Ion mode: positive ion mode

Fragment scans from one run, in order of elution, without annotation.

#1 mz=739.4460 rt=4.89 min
739.4451	100
737.4092	20
737.4628	16
184.0664	6
737.3449	5
171.1375	5
736.4451	4
191.1449	4
736.4962	4
735.4836	4
365.1986	4
255.1601	4
223.1320	4
245.1361	4

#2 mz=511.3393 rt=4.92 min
511.3378	100
509.3199	32
509.2780	24
509.2260	20
477.3439	17
89.0616	15
508.2944	13
133.0852	12
227.1228	12
297.1579	12
327.2094	12
155.1023	11
491.2596	11
495.3537	11

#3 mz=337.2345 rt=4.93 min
335.2154	100
337.2380	58
121.1016	19
165.1257	18
131.0837	17
89.0581	14
151.1124	13
277.1774	13
183.1172	13
202.1727	13
171.1038	12
323.7243	12
241.0758	11
280.1158	11

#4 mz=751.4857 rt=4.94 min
751.4838	100
748.5416	31
749.3994	29
749.4484	20
501.1860	16
385.2307	13
185.0784	12
273.1465	12
193.1246	12
445.2490	11
393.2277	11
432.2624	10
311.2206	10
386.2515	10

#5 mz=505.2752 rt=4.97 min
503.3524	100
505.2801	71
317.1746	59
502.3342	12
197.1134	11
149.0981	8
318.1811	8
136.1203	8
89.0577	7
480.2782	7
307.2292	7
371.1750	7
135.1176	7
399.3045	7

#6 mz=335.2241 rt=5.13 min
335.2209	100
123.0767	5
159.0508	5
302.2205	5
333.2302	5
183.1742	5
239.1816	4
185.1238	4
333.1729	4
227.1006	4
90.0615	4
97.0986	4
287.2049	4
109.1022	4

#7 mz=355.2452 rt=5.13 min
355.2439	100
121.1015	22
337.2396	18
159.1171	13
161.0598	13
213.1495	12
311.6671	11
255.1051	11
294.2585	11
304.1418	11
175.1532	11
192.0980	10
241.2004	10
257.0927	10

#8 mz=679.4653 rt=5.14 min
679.4601	100
677.4375	18
676.3899	7
677.3477	7
335.2181	5
676.4907	4
167.1081	4
133.0854	3
367.2313	3
507.3237	3
353.2704	3
354.2708	3
490.2908	3
662.4431	3

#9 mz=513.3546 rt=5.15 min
513.3521	100
511.3372	42
510.3094	10
133.0980	9
151.1107	7
495.3336	6
99.0423	5
159.1117	5
121.0625	5
413.2633	4
488.8031	4
161.0941	4
189.0918	4
121.1040	4

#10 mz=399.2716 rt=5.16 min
399.2692	100
397.2267	21
93.0686	16
147.1186	14
363.2670	14
269.1801	10
267.0948	9
236.1859	8
187.0769	8
235.1239	8
205.2030	8
382.2426	8
169.0549	8
221.1198	8

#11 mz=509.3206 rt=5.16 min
509.3246	100
507.2567	37
506.3159	25
507.3031	23
471.3500	20
507.3687	16
125.0969	14
107.0863	12
161.0813	11
235.0902	11
506.3628	10
151.0782	10
494.3353	10
351.2651	10

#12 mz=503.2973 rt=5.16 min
501.3347	100
107.0838	24
265.1031	22
81.0701	17
500.3458	17
181.1296	16
125.0951	16
119.0840	15
147.1199	15
313.1564	15
353.1973	15
488.3737	15
491.2696	14
195.1176	14

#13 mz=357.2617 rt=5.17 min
357.2591	100
355.2747	19
355.2392	11
245.0678	11
320.2539	8
119.0807	7
336.0327	6
337.2613	6
276.2152	6
183.1337	6
109.0666	6
149.1009	6
157.0815	6
323.2522	6

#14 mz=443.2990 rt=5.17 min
443.2963	100
303.1540	10
441.2791	9
181.0902	8
423.3356	8
167.1052	7
440.2203	7
441.2296	7
79.0506	7
133.0841	7
251.1948	6
427.2598	6
207.0993	6
251.1556	6

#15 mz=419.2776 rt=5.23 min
419.2750	100
417.2652	32
103.0419	7
417.2165	6
403.2862	6
107.0826	6
401.2632	6
176.1210	5
205.0503	5
185.1371	5
148.0570	5
183.1776	5
83.0925	5
391.2422	4

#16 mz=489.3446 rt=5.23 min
487.3187	100
487.2655	36
471.3452	20
93.0706	17
265.1611	16
469.3246	15
364.9002	15
472.2832	14
219.1585	14
299.1557	14
209.1558	13
486.3400	13
486.2965	13
108.0900	12

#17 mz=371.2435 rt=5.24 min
371.2489	100
369.2574	24
268.2654	23
149.0951	17
109.1049	17
81.0720	16
111.0792	16
125.0966	15
251.1607	15
269.2845	15
107.0830	14
203.1431	13
106.0194	12
206.1154	11

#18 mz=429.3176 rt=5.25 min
429.3187	100
427.2647	9
413.2914	8
95.0814	8
427.3057	7
311.1644	6
245.1414	6
127.1084	5
251.0613	5
268.1684	5
175.1105	5
177.0994	5
393.2735	5
207.1024	5

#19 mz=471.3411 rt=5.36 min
469.2973	100
469.3311	86
159.1162	81
133.1004	77
125.0999	72
137.0971	71
469.2545	62
435.3185	60
468.2957	53
97.0992	50
121.1016	50
135.1146	50
145.1041	49
453.3232	48

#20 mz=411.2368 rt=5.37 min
411.2415	100
89.0582	10
95.0871	8
221.1179	7
295.2076	7
272.1596	6
361.2682	6
391.2841	6
173.1330	6
125.1051	5
129.0219	5
165.0848	5
409.2609	5
82.0663	5

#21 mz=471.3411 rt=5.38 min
469.2858	100
453.3395	70
405.1672	59
145.1015	37
455.3410	37
435.3306	31
161.1295	30
454.3535	27
212.1562	27
423.1660	27
99.0835	24
273.1784	24
119.0846	23
173.0959	23

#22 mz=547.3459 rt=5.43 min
547.3462	100
545.3490	16
544.3328	3
545.4155	2
429.2688	2
487.3045	2
544.4024	2
329.2003	2
231.1231	1
375.2085	1
177.1161	1
345.2071	1
403.2430	1
201.1612	1

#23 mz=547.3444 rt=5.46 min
547.3463	100
545.3442	13
165.0935	1
95.0859	1
544.3228	1
143.1138	1
529.3522	1
375.2013	1
544.2952	1
191.1058	1
429.2591	1
544.3987	1
439.2289	1
289.1638	1

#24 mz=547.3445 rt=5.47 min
547.3460	100
545.3440	18
145.0504	3
245.0666	2
199.1667	1
527.3369	1
231.0506	1
544.3170	1
343.2251	1
544.3707	1
203.1313	1
245.1139	1
422.2457	1
429.2668	1

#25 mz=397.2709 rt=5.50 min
397.2693	100
395.2303	10
173.1303	8
149.1358	6
109.1002	6
213.1668	6
313.2089	6
147.0763	6
237.0827	5
383.2365	5
377.2686	5
199.1682	5
177.1758	5
133.0843	5

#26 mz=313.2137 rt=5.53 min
313.2155	100
293.2119	51
294.2200	23
187.1110	18
279.2320	18
83.0885	14
311.1861	12
209.1288	11
311.2216	10
213.1655	10
157.1285	9
252.1333	9
293.2496	9
143.0896	9

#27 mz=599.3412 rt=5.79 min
599.3413	100
485.3071	13
555.3511	9
556.3544	5
486.3105	4
299.0728	3
517.3722	3
259.0786	3
255.0815	2
260.0827	2
596.3706	2
203.0542	1
273.0933	1
446.7053	1

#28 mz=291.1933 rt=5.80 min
291.1956	100
99.0784	9
175.1561	9
109.0997	8
232.2213	8
95.0856	8
161.0701	7
242.1312	7
162.1268	6
250.1044	6
197.0983	6
215.0514	5
237.2224	5
161.0921	5

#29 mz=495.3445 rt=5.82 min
495.3429	100
493.2762	9
493.3404	7
477.3242	4
133.0912	4
259.1714	3
267.0767	3
221.1340	3
402.1909	3
123.0434	3
99.0813	3
493.2122	3
144.0780	2
335.2165	2

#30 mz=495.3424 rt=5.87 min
495.3433	100
493.3205	23
133.1024	7
492.3106	5
479.3004	4
283.1718	4
111.1188	3
151.1136	3
493.3686	3
458.3297	3
175.1483	3
248.1902	3
307.2310	3
327.1936	2

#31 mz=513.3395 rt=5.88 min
513.3448	100
511.3369	68
510.3277	13
411.2906	6
177.1147	4
493.3555	3
511.8245	3
291.1986	3
89.0600	3
163.1141	3
478.3200	3
333.2043	3
433.3167	3
496.2695	3

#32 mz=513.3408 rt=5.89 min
513.3461	100
511.3397	59
510.3190	4
333.1932	3
203.0524	3
177.1176	3
493.3304	3
497.3549	3
510.3923	3
205.0431	2
261.2308	2
451.2961	2
189.0757	2
233.0755	2

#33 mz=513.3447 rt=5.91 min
513.3496	100
511.3374	80
510.3313	12
133.0877	8
221.1400	5
125.0970	4
121.0614	4
495.4102	4
493.3380	3
197.1952	3
105.0694	3
175.1101	3
277.0959	3
231.0567	3

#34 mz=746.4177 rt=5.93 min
746.4136	100
744.4465	42
743.9351	30
105.0707	16
743.4490	16
133.0853	15
89.0577	13
649.4408	12
420.2301	9
251.1370	8
650.4573	8
321.1214	7
706.4938	7
166.0941	7

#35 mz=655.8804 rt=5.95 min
655.8849	100
105.0686	98
133.0875	71
503.3083	67
652.3969	52
595.3367	45
415.2510	40
653.9035	37
596.3596	36
89.0610	36
653.4434	34
185.0809	32
177.1125	29
109.1008	28

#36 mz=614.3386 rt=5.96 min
614.3342	100
105.0690	40
611.8508	21
611.3383	18
612.3539	16
133.0853	15
611.3909	15
317.2095	13
603.3444	12
221.1356	11
459.2835	9
551.8196	9
551.3159	9
225.1325	8

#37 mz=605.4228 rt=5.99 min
605.4231	100
603.4033	82
105.0693	19
602.3845	12
133.0850	6
602.4464	5
293.2028	5
254.1405	4
443.3307	4
188.1044	4
293.1453	4
589.3918	4
353.2252	4
407.3324	4

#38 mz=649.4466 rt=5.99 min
649.4510	100
647.4351	60
647.3282	8
646.4513	7
646.4274	7
317.2085	6
646.3566	6
105.0664	6
173.1313	5
633.4510	5
151.1166	4
227.0550	4
372.2236	4
216.0297	4

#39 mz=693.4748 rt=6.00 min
693.4759	100
691.4583	49
690.4354	6
177.1119	6
691.3762	5
149.0934	5
415.2377	4
427.2494	4
690.4779	4
369.2504	4
385.2315	4
133.0891	4
221.1546	4
399.1967	4

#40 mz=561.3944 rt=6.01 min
561.3938	100
559.3781	73
559.3234	19
259.0836	9
227.2007	6
241.0678	4
113.1388	3
373.2390	3
559.8792	3
189.1666	3
515.3481	3
195.1021	3
279.2375	3
135.1172	3

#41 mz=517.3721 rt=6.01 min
517.3715	100
515.3596	54
514.3593	26
515.3014	13
514.3162	8
85.0294	5
489.3031	5
133.0851	4
127.0398	4
333.2063	4
113.0881	4
349.2380	4
227.2036	4
109.0295	4

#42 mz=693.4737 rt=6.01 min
693.4742	100
691.4609	49
349.2240	4
89.0604	4
427.2726	4
690.4171	4
97.1012	3
177.1126	3
413.3364	3
155.1448	3
247.1761	3
644.4175	2
147.1288	2
191.1054	2

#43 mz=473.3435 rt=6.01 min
473.3471	100
471.3303	54
139.0733	5
455.3533	5
177.1252	5
105.0692	5
109.1001	5
121.0983	4
413.2950	4
149.0933	4
161.1376	4
149.1305	4
133.0999	3
423.3265	3

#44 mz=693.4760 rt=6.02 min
693.4749	100
691.4597	27
691.4009	6
690.4217	4
691.3535	3
279.1743	3
184.0716	3
133.0900	2
391.2064	2
399.1829	2
437.3357	2
690.5356	2
374.2059	2
401.2539	2

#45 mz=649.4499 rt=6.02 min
649.4500	100
647.4310	32
646.4110	4
646.4952	2
647.7934	2
167.1106	2
365.1953	2
264.1631	2
125.0934	2
230.0773	2
193.1249	2
645.3932	2
647.3101	2
177.1137	2

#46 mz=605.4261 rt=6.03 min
605.4219	100
603.4042	39
375.1779	3
602.3506	3
289.1414	2
305.2124	2
320.1678	2
492.7928	2
433.2883	2
273.1762	2
211.1400	2
180.1407	2
285.1855	2
337.2319	2

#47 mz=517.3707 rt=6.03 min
517.3714	100
515.3578	42
514.3566	14
215.0942	6
515.2982	5
155.0722	3
481.3545	3
508.8183	3
105.0735	2
189.1620	2
228.2000	2
161.1302	2
315.1551	2
497.3995	2

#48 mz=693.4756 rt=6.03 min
693.4779	100
691.4553	21
690.4332	4
467.3123	2
155.1128	2
690.3939	2
393.2168	2
159.0800	2
673.4000	2
659.4218	2
229.1572	2
335.2496	2
655.4160	2
647.4097	1

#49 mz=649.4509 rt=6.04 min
649.4495	100
647.4352	21
646.4189	4
646.3677	3
646.4977	2
355.2525	2
419.2242	1
615.3961	1
89.0592	1
137.1029	1
177.1111	1
209.1501	1
235.2576	1
623.3940	1

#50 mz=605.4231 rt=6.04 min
605.4221	100
603.4070	27
602.3665	3
295.2320	2
602.4047	2
320.1984	2
305.2118	2
340.1990	2
209.1356	1
233.1822	1
571.2870	1
582.3654	1
373.1542	1
455.1740	1

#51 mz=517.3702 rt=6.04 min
517.3724	100
515.3562	50
514.3594	16
514.3990	3
245.1492	3
227.1269	3
161.1304	3
481.3563	3
163.1496	2
251.0881	2
367.2997	2
232.1386	2
133.0834	2
177.1132	2

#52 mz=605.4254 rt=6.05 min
605.4232	100
603.3926	12
133.0831	2
602.4636	2
585.3541	2
181.0533	1
207.0724	1
584.3486	1
441.3152	1
225.1097	1
602.3845	1
585.4398	1
407.3628	1
121.0624	1

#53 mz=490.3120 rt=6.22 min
490.3113	100
487.3245	51
133.0877	21
89.0602	21
395.2258	19
488.3301	18
395.7290	12
210.1157	9
406.2452	8
177.1098	7
188.1029	7
221.1389	7
166.0918	6
487.8277	6

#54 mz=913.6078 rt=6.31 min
913.6077	100
909.6554	3
910.6530	1

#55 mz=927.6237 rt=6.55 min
927.6229	100
923.6743	4
924.6777	2
133.0860	1
925.6228	1
923.6157	1
925.6732	1

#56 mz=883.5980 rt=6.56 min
883.5970	100
879.6463	2
880.6449	2
133.0854	1
881.5704	1
89.0578	1

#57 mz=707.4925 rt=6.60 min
707.4923	100
704.5427	1

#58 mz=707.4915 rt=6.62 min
707.4918	100
704.5385	1

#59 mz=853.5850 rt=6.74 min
853.5870	100
849.6315	2
851.5612	2
850.6329	1
849.5534	1
545.3415	1
851.8200	1
88.0872	1
133.0842	1
850.5186	1
851.8750	1

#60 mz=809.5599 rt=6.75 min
809.5586	100
805.6121	2
807.5482	2
806.5812	1
805.5430	1
133.0889	1
85.1002	1
107.0843	1

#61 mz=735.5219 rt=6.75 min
735.5220	100
731.9689	7
733.5112	5
732.4641	5
732.9711	2
731.4701	2
89.0594	2
539.2653	1
732.5685	1
249.0527	1
177.1206	1
327.1974	1
133.0873	1
221.1376	1

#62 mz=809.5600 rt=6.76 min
809.5596	100
805.6077	3
807.5400	2
806.6196	2
89.0590	1
788.5636	1

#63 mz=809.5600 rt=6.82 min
809.5606	100
805.6097	2
807.5408	1
806.6080	1
807.6055	1
806.0128	1

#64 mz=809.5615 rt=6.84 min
809.5609	100
805.6064	2
807.5451	1
806.6158	1

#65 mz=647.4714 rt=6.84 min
647.4695	100
643.9164	16
644.4208	12
644.9172	4
645.4563	4
177.1145	2
89.0606	2
643.4122	2
133.0851	1
87.0440	1
451.2172	1
85.1009	1
113.1346	1
644.6885	1

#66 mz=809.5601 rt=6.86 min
809.5594	100
805.6035	3
806.6068	2
807.5426	1
805.5142	1
807.6207	1

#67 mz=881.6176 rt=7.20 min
881.6162	100
879.5993	2
877.6118	2
877.6668	1
878.6646	1
823.5508	1
878.5707	1
133.0866	1
878.0601	1
824.5750	1
155.1870	1

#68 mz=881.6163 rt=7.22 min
881.6172	100
879.5970	2
877.6658	2
878.5941	1
89.0590	1
878.6763	1
877.5773	1
878.0727	1
823.5757	1

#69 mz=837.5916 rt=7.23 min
837.5923	100
835.5769	3
833.6412	2
834.5474	1
834.6298	1
652.5358	1
833.5396	1
651.5383	1
315.2874	1
213.2207	1
834.5043	1
779.5432	1
834.0234	1
481.3513	1

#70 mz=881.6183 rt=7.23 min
881.6172	100
877.6552	3
879.5997	2
878.6718	1
878.5870	1
877.5732	1

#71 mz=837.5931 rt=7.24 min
837.5903	100
835.5673	4
833.6295	2
834.6428	1
834.5223	1
834.0401	1
780.5561	1
833.5505	1
651.5277	1

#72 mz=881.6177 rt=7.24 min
881.6179	100
879.5967	2
877.6664	2
878.6932	1
877.5829	1
878.5900	1

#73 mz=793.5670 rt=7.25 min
793.5660	100
789.5273	2
791.5460	2
790.0148	2
789.6063	1
790.5300	1
790.6261	1
791.0125	1

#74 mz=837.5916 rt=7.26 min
837.5908	100
835.5711	3
833.6340	2
652.5372	1
834.6278	1
779.5493	1
834.0369	1
834.5562	1
833.5667	1
833.5396	1
272.2692	1
834.4692	1
651.5226	1
199.1402	1

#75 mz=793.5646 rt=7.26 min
793.5643	100
791.5524	3
789.5338	2
790.0096	2
789.4838	2
790.5100	1
789.6148	1
790.6047	1
791.6154	1
791.0064	1
271.2654	1
89.0595	1

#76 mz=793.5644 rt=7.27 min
793.5652	100
791.5426	3
789.6093	2
790.5518	1
789.5272	1
790.5954	1
790.5124	1
790.0220	1
791.4580	1
791.4100	1
439.3053	1

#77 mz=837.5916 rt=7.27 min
837.5901	100
835.5736	3
833.6396	2
834.6379	1
651.5261	1
833.5563	1
834.5611	1
834.6857	1

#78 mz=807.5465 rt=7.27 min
807.5493	100
805.5603	10
804.4996	3
283.2604	2
284.2654	2
803.6155	2
804.5452	2
551.2982	2
805.0163	2
803.5370	1
804.0054	1
691.5021	1
804.6041	1
133.0838	1

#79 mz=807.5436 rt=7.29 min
807.5472	100
805.5686	11
283.2624	6
184.0722	4
803.5139	3
803.4702	2
804.5274	2
803.6197	2
749.5280	2
804.6408	2
804.4824	2
805.0171	2
737.5460	1
804.5961	1

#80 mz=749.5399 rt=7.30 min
749.5388	100
747.5157	3
745.9833	2
745.4850	2
311.2966	1
746.4746	1
745.6001	1
746.5993	1
89.0610	1
746.2153	1
746.9805	1

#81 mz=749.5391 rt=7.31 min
749.5385	100
747.5263	4
746.4846	1
746.5900	1
745.5953	1
745.4977	1
311.2940	1
177.1113	1
365.2650	1
745.9886	1
99.1181	1

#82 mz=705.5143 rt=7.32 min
705.5118	100
701.9544	4
702.4615	4
703.4990	3
701.4542	2
703.4465	2
702.9608	1
133.0864	1
297.2776	1
305.1577	1
702.5706	1
393.2278	1
145.1041	1
626.9238	1

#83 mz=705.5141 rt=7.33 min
705.5118	100
701.9706	4
703.4938	4
702.4620	3
701.4631	1
133.0832	1
85.1026	1
311.2901	1
210.1150	1
702.3958	1
199.1262	1
227.1308	1
517.3552	1
703.4055	1

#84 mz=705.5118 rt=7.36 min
705.5131	100
703.4635	4
311.2948	3
702.4639	3
701.9642	3
133.0851	1
703.1026	1
177.1100	1
312.2950	1
89.0582	1
702.5516	1
702.9742	1
166.0986	1
701.4738	1

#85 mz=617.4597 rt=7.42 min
617.4603	100
540.0063	16
615.4227	11
614.4075	9
613.9042	9
558.0134	9
331.9530	8
393.9698	7
247.9323	7
415.9716	7
477.9869	6
475.9947	6
246.9198	6
245.9378	5

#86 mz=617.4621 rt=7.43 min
617.4590	100
540.0070	15
311.2949	12
614.4115	10
613.9059	9
615.4166	7
393.9760	7
475.9915	7
558.0101	6
289.9438	6
331.9569	6
477.9894	5
413.9758	5
245.9371	5

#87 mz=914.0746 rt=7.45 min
914.0761	100
311.2953	29
911.5989	23
910.6548	15
911.0881	14
909.6422	14
910.6021	12
912.0981	10
312.2991	8
133.0883	7
911.5397	4
313.2954	3
616.7126	3
311.2558	3

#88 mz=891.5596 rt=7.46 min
891.5577	100
889.5779	26
311.2961	19
889.0839	18
312.2969	5
889.6459	5
133.0872	3
888.6248	3
837.5796	2
89.0597	2
880.5545	2
177.1108	2
887.5684	2
87.0458	2

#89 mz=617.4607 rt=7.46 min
617.4600	100
540.0046	12
615.4144	8
613.9048	7
311.2958	7
558.0137	7
393.9712	7
477.9919	5
614.4062	5
413.9777	5
245.9362	4
331.9531	4
475.9886	4
455.9876	4

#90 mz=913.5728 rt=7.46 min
913.5717	100
909.6334	25
311.2931	22
911.5985	19
910.6381	13
911.0870	12
312.2932	6
771.4252	3
909.7372	3
89.0556	2
421.2479	2
725.5489	2
479.3616	2
412.3132	2

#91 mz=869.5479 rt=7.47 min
869.5443	100
867.5726	28
311.2953	26
867.0717	22
865.6050	15
866.6215	11
312.2991	5
89.0638	3
858.5608	3
221.1441	3
243.1506	2
411.3114	2
867.9356	2
177.1154	2
